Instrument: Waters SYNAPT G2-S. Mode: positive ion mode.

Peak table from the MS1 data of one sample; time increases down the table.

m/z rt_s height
703.498 1202 5.7e2
527.243 1202 5.4e2
750.510 1202 4.4e2
311.204 1207 9.5e2
252.206 1207 7.9e2
188.129 1207 7.6e2
685.440 1207 7.2e2
428.373 1207 7.0e2
318.720 1207 6.9e2
505.102 1207 6.6e2
246.181 1207 6.4e2
523.599 1207 6.4e2
347.736 1207 5.2e2
836.764 1207 4.7e2
605.387 1207 3.8e2
129.103 1211 8.2e2
832.684 1211 7.2e2
703.410 1211 5.4e2
188.125 1211 4.7e2
393.208 1214 8.3e2
318.719 1214 8.2e2
125.108 1214 7.5e2
246.784 1214 7.2e2
570.595 1214 6.0e2
477.302 1214 3.6e2
111.092 1219 1.6e3
629.313 1219 9.9e2
614.480 1219 6.9e2
210.155 1219 6.8e2
309.189 1219 5.8e2
256.263 1219 5.0e2
431.086 1219 4.6e2
271.151 1219 4.5e2
796.734 1219 4.2e2
215.127 1219 4.0e2
304.741 1223 7.6e2
632.112 1223 7.2e2
479.623 1223 5.0e2
292.190 1223 4.7e2
641.588 1223 4.6e2
817.665 1228 1.4e3
459.278 1228 9.7e2
549.486 1228 8.7e2
268.301 1228 8.3e2
452.607 1228 7.6e2
846.697 1228 7.5e2
672.521 1228 6.4e2
719.515 1228 5.6e2
808.733 1228 5.4e2
787.610 1231 7.9e2
839.622 1231 7.9e2
318.278 1231 7.8e2
814.621 1231 6.5e2
584.468 1231 5.4e2
457.270 1231 4.7e2
815.637 1236 1.3e3
170.129 1236 1.1e3
382.255 1236 7.8e2
470.577 1236 7.0e2
814.632 1236 6.9e2
298.347 1236 6.6e2
830.662 1236 6.1e2
264.754 1236 4.7e2
154.123 1236 4.2e2
104.107 1240 1.8e3
343.295 1240 1.1e3
182.172 1240 7.5e2
213.847 1240 6.3e2
363.309 1240 5.7e2
338.688 1240 5.6e2
389.252 1240 5.0e2
441.321 1240 5.0e2
212.164 1240 4.3e2
613.180 1243 3.2e3
787.588 1243 9.0e2
673.344 1243 6.3e2
668.605 1243 6.0e2
740.464 1243 5.3e2
250.190 1243 5.3e2
827.645 1243 5.2e2
236.164 1243 4.2e2
306.309 1248 1.8e3
836.247 1248 1.1e3
322.713 1248 9.9e2
483.217 1248 8.8e2
805.417 1248 5.8e2
260.760 1248 5.7e2
403.359 1248 5.1e2
655.379 1248 3.9e2
515.536 1252 3.0e3
193.145 1252 1.1e3
252.171 1252 1.0e3
706.139 1252 9.5e2
843.688 1252 9.0e2
547.360 1252 6.9e2
810.751 1252 5.8e2
103.956 1252 4.9e2
498.240 1252 4.1e2
500.155 1252 3.9e2
336.690 1257 8.0e2
696.654 1257 6.7e2
849.441 1257 6.3e2
457.302 1257 4.8e2
520.137 1257 3.9e2
617.438 1257 3.4e2
752.223 1260 1.3e3
621.395 1260 8.7e2
788.615 1260 6.9e2
369.429 1260 6.6e2
468.580 1260 6.3e2
542.266 1260 5.6e2
842.660 1260 4.7e2
615.180 1260 4.6e2
297.219 1260 4.5e2
162.900 1260 4.2e2
306.739 1260 4.0e2
158.128 1260 3.2e2
752.232 1265 3.0e3
366.163 1265 8.5e2
750.564 1265 8.2e2
591.386 1265 7.4e2
846.707 1265 5.8e2
234.186 1265 5.6e2
411.182 1265 4.9e2
411.372 1265 4.9e2
570.453 1265 3.7e2
483.221 1268 8.3e2
717.370 1268 7.1e2
761.390 1268 6.7e2
298.344 1268 6.4e2
144.928 1268 5.9e2
162.092 1268 5.0e2
749.510 1268 4.8e2
351.141 1268 4.4e2
734.526 1268 4.3e2
233.165 1268 4.0e2
367.159 1268 3.9e2
679.441 1272 5.8e2
325.327 1272 5.1e2
487.509 1277 1.3e3
723.519 1277 8.0e2
841.651 1277 7.8e2
760.571 1277 6.2e2
335.341 1277 5.0e2
678.470 1277 4.4e2
366.286 1277 4.0e2
687.212 1280 1.4e3
829.652 1280 1.1e3
266.196 1280 6.5e2
365.276 1280 5.5e2
848.763 1280 5.4e2
407.335 1280 5.2e2
184.170 1280 4.9e2
329.192 1280 4.5e2
801.634 1285 7.8e2
693.454 1285 7.5e2
733.544 1285 7.4e2
119.088 1285 6.6e2
752.632 1285 4.5e2
193.169 1285 4.5e2
705.512 1285 3.2e2
603.534 1289 8.4e2
815.661 1289 8.0e2
669.619 1289 7.5e2
811.586 1289 6.2e2
459.307 1289 5.6e2
846.649 1289 5.2e2
753.467 1289 4.9e2
188.129 1289 3.8e2
815.645 1294 1.3e3
731.127 1294 1.2e3
750.556 1294 1.1e3
831.686 1294 1.0e3
803.638 1294 9.4e2
761.385 1294 8.5e2
827.653 1294 7.3e2
709.441 1294 7.0e2
512.416 1294 6.2e2
820.731 1294 5.4e2
370.386 1294 5.0e2
501.151 1294 4.1e2
252.167 1297 8.9e2
561.370 1297 6.7e2
479.274 1297 6.5e2
304.742 1297 6.3e2
239.149 1297 5.3e2
720.515 1297 4.6e2
776.579 1297 4.5e2
472.575 1297 4.0e2
477.299 1297 3.7e2
774.595 1297 3.7e2
320.294 1301 7.6e2
748.553 1301 6.8e2
745.554 1301 5.8e2
577.516 1301 5.4e2
556.440 1301 5.3e2
749.521 1301 4.7e2
226.143 1301 4.7e2
836.246 1306 1.7e3
665.416 1306 1.2e3
843.691 1306 8.6e2
266.193 1306 6.5e2
336.688 1306 6.4e2
246.182 1306 5.5e2
271.150 1306 5.4e2
298.348 1306 5.0e2
306.161 1306 4.7e2
661.459 1306 4.1e2
815.636 1309 1.3e3
673.339 1309 1.0e3
473.317 1309 6.0e2
331.151 1309 5.8e2
547.330 1309 4.9e2
834.746 1309 4.9e2
644.492 1309 4.6e2
781.157 1314 1.5e3
439.192 1314 1.0e3
773.582 1314 8.4e2
837.228 1314 7.6e2
679.429 1314 7.3e2
717.509 1314 5.9e2
212.165 1314 5.9e2
432.277 1314 5.6e2
552.505 1314 5.3e2
410.285 1314 4.4e2
144.102 1314 4.2e2
389.251 1318 6.2e2
389.395 1318 5.7e2
801.617 1318 5.6e2
299.161 1318 5.6e2
343.015 1318 4.7e2
833.663 1318 4.0e2
832.677 1323 9.8e2
665.457 1323 9.2e2
416.037 1323 6.7e2
459.274 1323 6.3e2
696.433 1323 5.5e2
323.129 1323 5.4e2
747.574 1323 4.7e2
787.594 1326 1.0e3
382.252 1326 1.0e3
737.479 1326 7.1e2
787.623 1326 5.7e2
193.170 1326 5.5e2
266.158 1326 4.2e2
252.171 1330 8.8e2
842.681 1330 7.6e2
802.636 1330 5.6e2
707.127 1335 1.8e3
605.400 1335 7.6e2
717.359 1335 7.4e2
457.269 1335 7.4e2
720.519 1335 6.3e2
848.764 1335 5.4e2
750.523 1335 5.2e2
512.411 1335 5.1e2
633.103 1335 4.8e2
806.722 1335 3.6e2
832.687 1338 1.1e3
611.352 1338 8.4e2
689.202 1338 8.0e2
547.356 1338 7.0e2
805.415 1338 6.5e2
787.582 1338 5.9e2
355.218 1338 5.6e2
789.596 1338 5.1e2
539.165 1338 5.0e2
144.928 1338 4.6e2
379.193 1338 4.2e2
585.289 1343 1.2e3
817.676 1343 1.1e3
696.645 1343 6.9e2
811.600 1343 6.7e2
732.541 1343 6.2e2
371.326 1343 6.1e2
790.636 1343 5.6e2
748.544 1343 4.8e2
664.465 1347 1.1e3
621.395 1347 1.0e3
271.152 1347 5.8e2
246.181 1347 4.8e2
233.163 1347 4.3e2
787.608 1351 1.2e3
788.600 1351 1.0e3
814.624 1351 8.2e2
591.380 1351 7.8e2
762.569 1351 6.7e2
731.528 1351 6.5e2
846.683 1351 6.4e2
468.580 1351 6.0e2
799.618 1351 5.8e2
297.217 1351 5.5e2
186.185 1351 4.7e2
487.504 1355 1.5e3
629.317 1355 1.1e3
652.406 1355 6.9e2
116.891 1355 6.5e2
703.500 1355 5.5e2
354.284 1355 5.3e2
817.633 1355 5.1e2
335.168 1355 4.5e2
365.277 1355 4.5e2
761.600 1355 4.5e2
836.601 1355 4.4e2
388.252 1355 3.8e2
717.370 1359 8.0e2
790.590 1359 7.2e2
476.306 1359 6.2e2
509.362 1359 5.2e2
793.545 1359 5.1e2
613.186 1363 2.7e3
241.271 1363 8.9e2
517.347 1363 8.6e2
761.571 1363 7.7e2
158.013 1363 6.7e2
747.553 1363 5.3e2
326.965 1363 5.3e2
699.407 1363 5.1e2
166.135 1363 4.4e2
845.712 1367 1.1e3
696.645 1367 7.8e2
745.554 1367 7.0e2
313.321 1367 6.9e2
225.197 1367 5.6e2
441.325 1367 5.6e2
849.447 1367 5.5e2
409.281 1372 2.1e3
761.383 1372 7.4e2
459.306 1372 7.4e2
415.249 1372 7.1e2
431.390 1372 6.6e2
102.969 1372 5.6e2
363.309 1372 5.6e2
773.599 1372 5.5e2
149.025 1375 1.0e3
702.419 1375 7.0e2
498.237 1375 6.7e2
820.736 1375 6.4e2
732.131 1375 6.1e2
693.177 1375 5.3e2
328.210 1375 5.0e2
838.609 1375 4.6e2
431.082 1375 4.6e2
238.180 1375 4.4e2
503.102 1380 1.1e3
537.156 1380 9.7e2
603.528 1380 9.0e2
405.224 1380 6.5e2
705.500 1380 6.3e2
556.442 1380 5.9e2
359.240 1380 5.6e2
266.999 1380 5.4e2
678.473 1380 5.3e2
655.378 1380 5.2e2
278.107 1380 5.1e2
193.169 1380 4.8e2
468.388 1380 4.5e2
697.651 1380 4.2e2
762.225 1384 2.0e3
348.330 1384 1.1e3
685.433 1384 9.0e2
473.322 1384 8.1e2
732.551 1384 7.8e2
649.425 1384 7.5e2
789.608 1384 5.9e2
812.590 1384 4.4e2
703.417 1387 8.7e2
775.612 1387 6.9e2
365.274 1387 5.8e2
748.556 1387 5.7e2
381.108 1387 5.5e2
103.956 1387 5.1e2
759.560 1392 8.8e2
367.156 1392 7.7e2
828.648 1392 7.6e2
266.197 1392 6.4e2
774.595 1392 6.3e2
212.164 1392 6.0e2
831.673 1396 1.8e3
801.637 1396 1.1e3
673.334 1396 1.0e3
240.986 1396 9.1e2
503.331 1396 8.8e2
298.346 1396 7.0e2
246.182 1396 5.9e2
304.742 1396 4.5e2
270.315 1396 4.5e2
813.628 1401 1.2e3
847.701 1401 6.8e2
685.429 1401 6.4e2
226.143 1401 6.2e2
342.019 1401 6.0e2
577.516 1401 5.5e2
584.472 1401 4.6e2
834.747 1401 4.3e2
843.686 1404 2.5e3
787.604 1404 1.3e3
818.674 1404 1.0e3
135.120 1404 8.0e2
816.640 1404 8.0e2
